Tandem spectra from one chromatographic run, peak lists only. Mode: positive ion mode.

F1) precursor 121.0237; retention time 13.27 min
mzs: [118.0225, 109.0151, 114.9808, 116.9761, 110.0107, 121.0235, 119.0165, 118.9634, 96.9419, 111.0211]
intensities: [1000, 756, 512, 419, 401, 262, 250, 233, 209, 186]

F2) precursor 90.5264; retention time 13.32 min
mzs: [88.0045, 79.0173, 87.0045, 78.9971, 88.0208, 86.0159]
intensities: [1000, 535, 535, 195, 137, 124]

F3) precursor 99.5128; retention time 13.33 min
mzs: [97.0086, 88.0051, 87.0044, 96.0091, 98.0032, 89.0021, 91.0088, 74.9383, 88.0240, 92.9490, 78.9986, 97.8738]
intensities: [1000, 575, 382, 257, 223, 196, 113, 92, 92, 92, 80, 64]

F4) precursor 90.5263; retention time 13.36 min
mzs: [87.0035, 88.0228, 88.0024, 79.0205, 86.0166, 86.9568, 82.9939, 79.0078, 88.1013, 88.9674, 78.9312]
intensities: [1000, 660, 651, 481, 307, 165, 160, 137, 104, 99, 80]

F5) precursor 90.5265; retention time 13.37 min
mzs: [88.0246, 87.0046, 79.0184, 77.0120, 88.0707, 87.9979, 86.9346, 88.0959]
intensities: [1000, 933, 489, 274, 259, 207, 141, 126]

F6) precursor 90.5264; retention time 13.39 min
mzs: [88.0228, 87.0038, 88.0052, 79.0191, 77.9996, 86.0163]
intensities: [1000, 854, 833, 597, 141, 115]

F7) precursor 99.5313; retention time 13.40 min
mzs: [97.0086, 96.0090, 87.0035, 88.0046, 98.0079, 88.0208, 77.9987, 79.9969, 92.9376, 90.0042, 87.9798, 98.0304]
intensities: [1000, 691, 674, 630, 493, 375, 326, 145, 145, 137, 128, 115]

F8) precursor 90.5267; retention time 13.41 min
mzs: [87.0063, 88.0236, 86.0187, 79.0182, 89.0031, 87.9938, 88.0074, 89.0195]
intensities: [1000, 484, 283, 127, 123, 107, 98, 94]

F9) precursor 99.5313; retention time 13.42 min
mzs: [97.0086, 87.0049, 96.0099, 97.0285, 88.0065, 98.0077, 86.0178, 88.0303, 77.9992, 93.9564]
intensities: [1000, 483, 427, 307, 262, 224, 203, 166, 90, 76]

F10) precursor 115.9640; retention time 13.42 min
mzs: [115.9651, 92.9460, 95.9571, 110.9520, 98.0951, 74.9351]
intensities: [1000, 116, 84, 78, 63, 56]

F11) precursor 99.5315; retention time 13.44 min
mzs: [97.0102, 87.0043, 96.0097, 88.0040, 98.0090, 96.9958, 88.0261, 90.9496, 91.0268, 89.9612]
intensities: [1000, 792, 646, 626, 495, 160, 136, 126, 121, 102]

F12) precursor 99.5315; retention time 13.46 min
mzs: [87.0049, 96.0083, 97.0094, 89.0024, 88.0038, 97.0304, 97.0417, 88.0257, 98.0071, 74.9358]
intensities: [1000, 760, 709, 286, 221, 166, 157, 152, 143, 101]

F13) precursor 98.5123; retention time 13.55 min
mzs: [96.0089, 87.0035, 96.0788, 90.9426, 95.9175]
intensities: [1000, 668, 113, 76, 72]

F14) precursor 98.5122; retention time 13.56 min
mzs: [96.0095, 87.0031, 82.9957, 95.0122, 88.9554, 89.0013, 78.0010, 81.9591, 97.0058]
intensities: [1000, 378, 140, 71, 65, 52, 43, 43, 36]

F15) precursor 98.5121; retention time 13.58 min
mzs: [87.0042, 96.0087, 77.9956, 86.0127, 97.0031, 79.0012, 88.0225, 90.9453, 89.0083]
intensities: [1000, 691, 116, 80, 57, 55, 55, 49, 34]

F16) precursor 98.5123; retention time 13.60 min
mzs: [87.0043, 96.0102, 90.9474, 95.0125, 86.0086, 97.0090, 89.0191, 88.9511]
intensities: [1000, 660, 117, 106, 61, 61, 40, 29]

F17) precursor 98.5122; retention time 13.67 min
mzs: [96.0095, 87.0041, 90.9485, 88.0066, 89.0089, 77.9985, 86.0076, 95.9579, 97.0109]
intensities: [1000, 825, 75, 52, 33, 32, 28, 21, 21]

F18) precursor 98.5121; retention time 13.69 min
mzs: [96.0093, 87.0045, 95.0116, 86.0054, 77.9986, 90.9479, 95.9793, 97.0108, 88.0030, 88.9932]
intensities: [1000, 761, 78, 56, 54, 50, 27, 24, 22, 20]

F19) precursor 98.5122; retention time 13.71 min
mzs: [96.0094, 87.0046, 97.0109, 78.0013, 95.0114, 90.9460]
intensities: [1000, 864, 60, 40, 32, 27]

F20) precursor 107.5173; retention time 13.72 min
mzs: [86.0068, 95.0132, 87.0077, 96.0110, 104.0161, 86.0812, 99.9476, 85.9039]
intensities: [1000, 923, 336, 308, 308, 202, 192, 154]

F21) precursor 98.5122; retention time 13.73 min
mzs: [96.0095, 87.0045, 95.0116, 90.9472, 77.9988, 86.0070, 97.0106, 88.0034]
intensities: [1000, 692, 81, 79, 68, 65, 37, 24]

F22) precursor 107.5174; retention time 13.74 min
mzs: [86.0060, 95.0120, 96.0102, 85.9415]
intensities: [1000, 549, 440, 140]

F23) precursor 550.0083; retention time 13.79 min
mzs: [526.9933, 527.4948, 115.9591, 133.9710, 538.5002, 525.9916, 151.9791, 527.9932, 247.9309, 248.9156, 113.9598, 470.9904, 539.0154, 250.9096, 202.9609, 131.9756, 526.4969, 396.1051]
intensities: [1000, 348, 209, 150, 108, 91, 90, 72, 48, 44, 40, 37, 36, 34, 34, 33, 33, 31]

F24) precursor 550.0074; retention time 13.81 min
mzs: [526.9931, 527.4921, 133.9696, 115.9598, 538.5020, 151.9818, 525.9892, 538.9977, 527.9936, 247.9316, 470.9856, 537.9905, 131.9724, 113.9641, 526.4930, 175.9893, 256.9678, 540.5038]
intensities: [1000, 270, 172, 157, 79, 71, 49, 46, 45, 41, 38, 35, 35, 34, 33, 33, 30, 30]

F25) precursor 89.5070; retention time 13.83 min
mzs: [87.0041, 78.0005, 86.0075]
intensities: [1000, 50, 48]

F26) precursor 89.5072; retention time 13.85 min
mzs: [87.0042, 86.0075, 77.9996]
intensities: [1000, 79, 44]

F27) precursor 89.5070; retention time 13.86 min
mzs: [87.0044, 86.0076]
intensities: [1000, 35]

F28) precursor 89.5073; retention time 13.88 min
mzs: [87.0044, 86.0074, 77.9994]
intensities: [1000, 101, 29]

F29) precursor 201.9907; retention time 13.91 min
mzs: [178.9749, 160.9620, 116.9753, 134.9843, 177.9783, 159.9697, 158.9609, 176.9742, 132.9689, 150.9799, 195.9848, 114.9734, 129.9532, 147.9633, 179.9698, 155.9647, 115.9758, 133.9650]
intensities: [1000, 385, 229, 153, 152, 106, 105, 102, 76, 75, 61, 57, 53, 52, 42, 40, 39, 36]

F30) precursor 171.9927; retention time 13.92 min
mzs: [148.9766, 150.0137, 130.0101, 159.9638, 113.9621, 150.9727, 130.9668, 148.0142, 151.9762, 134.9664, 122.0170, 97.9490, 112.0176, 97.9705, 89.9418, 149.9810, 162.0123, 133.0070]
intensities: [1000, 583, 220, 214, 201, 201, 191, 178, 152, 129, 126, 123, 123, 104, 100, 100, 100, 87]

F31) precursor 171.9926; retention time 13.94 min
mzs: [148.9778, 112.9595, 150.0123, 125.9596, 107.9467, 130.9622, 127.9857, 149.9441, 153.0921, 159.9680, 118.9423, 148.0091, 130.0036, 153.9667, 171.9901, 149.9812, 86.0057, 130.0890]
intensities: [1000, 358, 333, 170, 145, 142, 121, 121, 121, 121, 113, 113, 110, 110, 99, 96, 89, 85]

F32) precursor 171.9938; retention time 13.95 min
mzs: [148.9767, 130.9665, 150.0133, 149.9406, 148.0171, 122.0190, 130.0043, 88.0129, 88.9514, 125.9700, 128.0619, 166.9411, 98.0588, 132.9308, 159.9690, 163.9724, 113.9619, 115.9589]
intensities: [1000, 450, 373, 356, 279, 198, 195, 141, 114, 111, 101, 101, 97, 94, 94, 94, 81, 81]

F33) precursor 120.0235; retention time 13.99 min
mzs: [108.0149, 113.9621, 117.0203, 109.0169, 107.0131, 118.0172, 111.0176, 96.0095, 89.9616, 92.9045, 114.9896, 102.9497, 111.9644]
intensities: [1000, 117, 57, 41, 34, 31, 28, 26, 24, 23, 23, 20, 20]

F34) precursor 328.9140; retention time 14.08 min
mzs: [282.8850, 226.8939, 208.8835, 263.8994, 264.8718, 280.8900, 200.8695, 196.9045, 193.0068, 238.8824, 266.8750, 201.8658, 218.8692, 190.8696, 175.9777, 189.8816, 246.8459, 283.8660]
intensities: [1000, 364, 277, 195, 190, 161, 123, 120, 113, 110, 108, 105, 97, 87, 82, 82, 79, 79]

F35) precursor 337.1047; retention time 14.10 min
mzs: [337.1060, 309.9213, 237.9092, 253.8523, 257.0889, 285.8878, 199.8618, 293.9049, 298.8976, 299.8477, 271.8769, 294.8697, 222.8978, 291.7982, 187.9482, 318.8965, 322.8515, 332.8694]
intensities: [1000, 122, 95, 95, 95, 95, 92, 92, 89, 89, 86, 86, 83, 83, 80, 80, 77, 77]

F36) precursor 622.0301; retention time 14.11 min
mzs: [622.0295, 287.9478, 472.1505, 539.9811, 540.0081, 351.9462, 393.9698, 532.9059, 269.9380, 274.9318, 475.9878, 558.0150, 167.9471, 364.2924, 414.1522, 483.8025, 592.1089, 557.0913]
intensities: [1000, 107, 100, 96, 94, 91, 80, 80, 73, 73, 73, 71, 69, 67, 67, 67, 67, 65]

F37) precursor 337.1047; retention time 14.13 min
mzs: [337.1032, 283.8676, 311.3879, 310.9306, 268.8541, 307.9290, 146.8860, 277.1786, 271.8563, 251.8509, 303.1892, 145.0865, 236.0498, 312.9211, 261.8593, 274.9280, 267.9096, 292.8997]
intensities: [1000, 151, 151, 147, 142, 133, 128, 128, 124, 119, 119, 110, 110, 106, 101, 101, 96, 96]

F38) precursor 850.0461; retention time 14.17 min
mzs: [808.0084, 850.0436, 808.9897, 675.9828, 246.9183, 807.8481, 657.0051, 83.0196, 227.9185, 693.9440, 299.9175, 600.7294, 222.9539, 320.9171, 668.1335, 347.9903, 456.4512, 730.6439]
intensities: [1000, 485, 306, 159, 123, 91, 86, 81, 76, 71, 69, 66, 64, 64, 64, 61, 61, 61]

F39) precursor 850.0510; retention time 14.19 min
mzs: [808.0033, 850.0393, 808.9897, 693.9819, 593.6842, 726.6075, 538.7356, 143.0565, 675.9005, 182.9613, 543.9595, 809.9842, 792.9890, 247.9294, 254.9551, 563.9294, 695.2012, 266.9173]
intensities: [1000, 328, 191, 124, 102, 100, 85, 72, 72, 69, 69, 67, 65, 61, 59, 56, 56, 54]

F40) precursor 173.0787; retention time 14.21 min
mzs: [150.0144, 173.0801, 148.9763, 132.0050, 130.9640, 90.9049, 154.9733, 121.9127, 107.9539, 112.9547, 149.9397, 155.9727, 149.9825, 89.9409, 138.9582, 150.9730, 151.9318, 125.9678]
intensities: [1000, 566, 559, 160, 137, 133, 129, 125, 106, 99, 99, 91, 87, 84, 76, 68, 68, 57]

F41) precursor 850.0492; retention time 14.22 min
mzs: [808.0047, 850.0546, 360.9434, 83.0224, 825.0506, 675.9812, 808.9395, 807.9188, 807.8618, 808.9987, 175.9896, 373.4249, 505.2353, 349.9830, 758.2273, 515.7225, 641.6799, 675.9029]
intensities: [1000, 387, 105, 81, 72, 70, 62, 61, 59, 59, 56, 48, 46, 45, 43, 41, 41, 41]

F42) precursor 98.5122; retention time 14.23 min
mzs: [96.0093, 87.0046, 90.9501, 90.0085, 97.0099, 86.0060]
intensities: [1000, 733, 45, 43, 43, 27]

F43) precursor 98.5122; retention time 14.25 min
mzs: [87.0048, 96.0085, 78.0000, 96.0303, 92.0927]
intensities: [1000, 897, 174, 86, 52]

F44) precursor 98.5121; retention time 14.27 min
mzs: [87.0040, 96.0098, 95.0093, 78.0005, 86.9797, 90.9478, 94.9870, 86.9466, 87.0389, 86.0080, 89.0886]
intensities: [1000, 740, 190, 160, 130, 107, 100, 93, 90, 80, 40]

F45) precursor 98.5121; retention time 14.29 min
mzs: [96.0102, 87.0043, 86.0065, 90.9484, 80.9175]
intensities: [1000, 522, 243, 243, 92]

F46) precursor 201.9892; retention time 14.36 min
mzs: [178.9742, 134.9858, 160.9646, 177.9735, 132.9770, 158.9611, 114.9714, 128.9473, 116.9734, 156.9812, 118.9459, 179.9735, 176.9803, 199.9874, 115.9835, 133.9662, 150.9812, 131.9626]
intensities: [1000, 320, 315, 215, 185, 178, 112, 112, 103, 100, 77, 72, 68, 65, 61, 61, 61, 56]

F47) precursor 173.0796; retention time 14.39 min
mzs: [150.0116, 173.0777, 148.9779, 126.9772, 132.9679, 149.9479, 105.0351, 132.1014, 155.0828, 162.0080, 130.9689, 141.9596, 125.9558, 162.9811, 100.1119, 107.9483, 131.9264, 132.0023]
intensities: [1000, 510, 332, 289, 138, 134, 126, 115, 99, 99, 95, 95, 91, 91, 83, 63, 63, 59]

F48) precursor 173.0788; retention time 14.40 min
mzs: [150.0127, 173.0779, 148.9759, 132.0058, 84.9604, 115.9526, 167.9494, 148.0140, 155.9649, 89.9418, 113.0594, 149.9411, 168.0301, 149.0119, 150.9724]
intensities: [1000, 757, 432, 369, 257, 149, 144, 131, 131, 108, 104, 104, 90, 86, 50]

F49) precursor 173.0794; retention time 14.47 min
mzs: [150.0137, 173.0788, 148.9790, 132.0044, 112.0347, 155.9749, 146.8093, 149.9763, 128.0176, 84.9626, 111.0426, 130.9707, 122.0234, 107.9511, 143.9888, 130.9400, 137.0544, 158.9598]
intensities: [1000, 942, 550, 479, 215, 206, 182, 144, 129, 115, 115, 110, 100, 86, 81, 72, 72, 53]

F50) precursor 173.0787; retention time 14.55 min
mzs: [173.0795, 150.0138, 149.9415, 130.9646, 115.9606, 124.9997, 99.0437, 99.0044, 90.9390, 125.9869, 151.0029, 84.9585, 112.9714, 160.9613, 126.9726, 143.9827, 149.0068, 167.9693]
intensities: [1000, 835, 304, 156, 144, 136, 132, 123, 107, 103, 103, 95, 95, 95, 86, 78, 78, 78]

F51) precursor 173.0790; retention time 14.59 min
mzs: [150.0132, 173.0791, 148.9780, 84.9611, 142.9805, 165.0063, 138.9930, 143.9759, 131.9995, 115.9556, 131.9457, 167.9486, 143.9996, 113.9404]
intensities: [1000, 558, 523, 349, 149, 136, 115, 106, 102, 94, 94, 94, 81, 55]

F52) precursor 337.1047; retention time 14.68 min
mzs: [218.0420, 262.9269, 287.8767, 290.9724, 300.8782, 307.9385, 252.8904, 275.8312, 126.9865, 226.9893, 298.0382, 263.9373, 271.8420, 277.2177, 295.8970, 235.0256, 248.8910, 275.9634]
intensities: [1000, 921, 816, 816, 816, 737, 684, 632, 605, 605, 605, 579, 579, 579, 579, 553, 553, 553]

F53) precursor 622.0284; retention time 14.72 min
mzs: [622.0298, 475.9893, 331.9474, 289.9417, 333.9528, 477.9931, 127.9118, 411.8950, 461.2629, 519.7156, 203.9844, 83.0214, 330.8232, 536.8322, 443.1692, 243.9377, 620.1082, 431.1631]
intensities: [1000, 124, 101, 53, 53, 53, 52, 51, 49, 48, 46, 45, 43, 43, 42, 40, 40, 39]

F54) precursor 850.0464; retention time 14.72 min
mzs: [807.9944, 850.0538, 809.0038, 675.9713, 809.9949, 695.9821, 451.9415, 808.3016, 807.8295, 452.9281, 655.9866, 694.6666, 138.0493, 656.9850, 699.4954, 252.0091, 286.8251, 565.9496]
intensities: [1000, 376, 158, 86, 81, 72, 58, 58, 52, 50, 50, 50, 46, 46, 46, 45, 45, 45]

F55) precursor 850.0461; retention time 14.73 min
mzs: [808.0005, 850.0483, 809.0029, 83.0221, 675.9778, 655.9716, 523.9593, 158.9657, 460.1813, 635.9744, 810.0209, 245.9392, 563.9595, 636.5955, 745.7454, 175.9862, 210.9178, 299.9188]
intensities: [1000, 562, 224, 126, 121, 88, 74, 69, 64, 64, 64, 62, 62, 62, 62, 57, 57, 57]

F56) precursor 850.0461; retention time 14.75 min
mzs: [807.9980, 850.0473, 675.9803, 809.0196, 583.9813, 406.0125, 287.0474, 655.9698, 471.9235, 521.7836, 83.0252, 595.7477, 694.0259, 543.9570, 620.8159, 699.4202, 143.0404, 506.1433]
intensities: [1000, 352, 173, 155, 80, 68, 59, 59, 52, 52, 46, 46, 46, 44, 43, 43, 41, 41]

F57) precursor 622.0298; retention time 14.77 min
mzs: [622.0285, 227.9778, 245.9349, 191.9556, 540.0164, 456.0103, 393.9724, 185.0113, 455.9636, 372.8166, 512.6816, 558.9486, 225.9304, 287.9600, 354.9582, 292.9200, 533.8147, 352.9608]
intensities: [1000, 92, 78, 62, 57, 53, 51, 49, 49, 47, 47, 47, 45, 45, 45, 42, 41, 38]

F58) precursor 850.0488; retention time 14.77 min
mzs: [808.0026, 850.0541, 808.9973, 675.9697, 807.9443, 655.9754, 151.9827, 246.9167, 368.9701, 722.6752, 618.6286, 564.9818, 346.9784, 543.9648, 450.9419, 546.7868, 662.8947, 730.6129]
intensities: [1000, 325, 221, 148, 123, 92, 73, 71, 60, 58, 56, 54, 52, 52, 48, 44, 44, 44]

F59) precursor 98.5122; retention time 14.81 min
mzs: [87.0048, 96.0086, 86.0065, 90.9472, 95.0082]
intensities: [1000, 800, 341, 294, 247]

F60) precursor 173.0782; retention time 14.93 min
mzs: [150.0143, 173.0785, 143.9951, 84.9580, 125.9846, 162.0101, 148.9772, 112.9524, 102.9686, 120.9790, 120.9623, 148.0137, 149.9865, 126.9595, 122.0201, 113.9608, 131.9411, 155.0615]
intensities: [1000, 649, 509, 304, 206, 201, 159, 135, 126, 117, 112, 112, 107, 103, 93, 89, 89, 89]

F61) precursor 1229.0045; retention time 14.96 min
mzs: [1229.0031, 760.9542, 1097.0133, 984.9711, 153.0616, 872.9659, 873.8099, 874.0055, 537.9157, 943.9512, 966.2195, 631.7509, 853.9625, 740.9370, 766.1060, 1077.8789, 496.1577, 1097.9713]
intensities: [1000, 307, 244, 219, 122, 118, 118, 118, 80, 76, 76, 67, 63, 59, 59, 55, 50, 50]

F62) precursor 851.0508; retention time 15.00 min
mzs: [808.0032, 809.0074, 851.0510, 807.9232, 675.9936, 431.9556, 693.9889, 263.9440, 175.9873, 319.9314, 543.9575, 655.9868, 359.9469, 563.9698, 348.9798, 451.9523, 248.9125, 583.9669]
intensities: [1000, 386, 235, 220, 214, 174, 155, 144, 142, 133, 126, 122, 118, 113, 87, 81, 78, 78]

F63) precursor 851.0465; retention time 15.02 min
mzs: [807.9974, 563.9644, 809.0029, 655.9803, 675.9695, 543.9634, 851.0533, 246.9210, 431.9456, 583.9833, 411.9349, 695.9828, 175.9889, 693.9894, 230.9281, 676.9902, 299.9315, 635.9726]
intensities: [1000, 245, 238, 182, 160, 138, 138, 122, 122, 118, 104, 102, 86, 86, 84, 84, 82, 82]

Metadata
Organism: Mus musculus
Mass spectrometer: maXis
Treatment: poly I:C, Streptococcus
Material: urine
Title: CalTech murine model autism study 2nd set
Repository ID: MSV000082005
